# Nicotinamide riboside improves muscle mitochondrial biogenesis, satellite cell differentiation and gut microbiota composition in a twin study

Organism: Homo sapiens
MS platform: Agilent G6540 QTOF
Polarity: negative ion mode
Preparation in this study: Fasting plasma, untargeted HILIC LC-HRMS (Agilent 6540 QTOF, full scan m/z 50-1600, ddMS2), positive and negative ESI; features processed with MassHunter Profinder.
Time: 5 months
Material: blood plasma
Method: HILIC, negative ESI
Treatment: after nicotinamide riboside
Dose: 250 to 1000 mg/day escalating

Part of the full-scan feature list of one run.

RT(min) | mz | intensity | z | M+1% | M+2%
1.14 | 484.996 | 1.4e3 | - | - | -
1.15 | 568.360 | 2.6e3 | - | - | -
1.16 | 318.985 | 1.4e3 | - | - | -
1.17 | 566.346 | 3.6e3 | - | - | -
1.18 | 510.253 | 3.3e3 | 1 | 28 | -
1.18 | 807.005 | 1.3e3 | - | - | -
1.20 | 564.329 | 3.1e3 | 1 | 33 | -
1.20 | 432.996 | 1.4e3 | - | - | -
1.20 | 368.989 | 1.3e3 | - | - | -
1.22 | 540.331 | 1.3e4 | 1 | 32 | -
1.22 | 530.302 | 1.5e3 | - | - | -
1.23 | 608.319 | 2.7e3 | - | - | -
1.23 | 612.332 | 1.5e3 | - | - | -
1.25 | 538.314 | 1.4e3 | - | - | -
1.26 | 588.331 | 5.0e3 | 1 | 32 | -
1.26 | 590.347 | 2.8e3 | 1 | 33 | -
1.26 | 636.351 | 1.4e3 | - | - | -
1.27 | 568.362 | 1.2e4 | 1 | 27 | -
1.27 | 590.343 | 2.7e3 | 1 | 33 | -
1.27 | 384.993 | 1.4e3 | - | - | -
1.28 | 423.004 | 1.4e3 | - | - | -
1.28 | 1089.709 | 1.3e3 | - | - | -
1.29 | 566.346 | 1.7e4 | 1 | 30 | -
1.29 | 224.062 | 4.8e3 | 2 | 36 | -
1.29 | 634.334 | 1.8e3 | - | - | -
1.30 | 449.131 | 2.4e3 | - | - | -
1.30 | 512.271 | 1.8e3 | - | - | -
1.30 | 374.991 | 1.5e3 | - | - | -
1.30 | 1087.694 | 1.4e3 | - | - | -
1.32 | 564.330 | 1.3e4 | 1 | 29 | -
1.33 | 452.997 | 1.3e3 | - | - | -
1.34 | 1059.662 | 2.6e3 | 1 | 54 | -
1.35 | 540.331 | 5.0e4 | 1 | 27 | 6
1.35 | 1035.661 | 7.1e3 | 1 | 59 | 25
1.35 | 480.310 | 2.3e3 | - | - | -
1.35 | 1530.996 | 1.8e3 | 1 | 86 | 45
1.35 | 540.995 | 1.3e3 | - | - | -
1.37 | 608.318 | 2.6e3 | 1 | 36 | -
1.37 | 530.301 | 1.6e3 | 1 | 41 | -
1.38 | 1033.647 | 1.4e3 | 1 | 45 | -
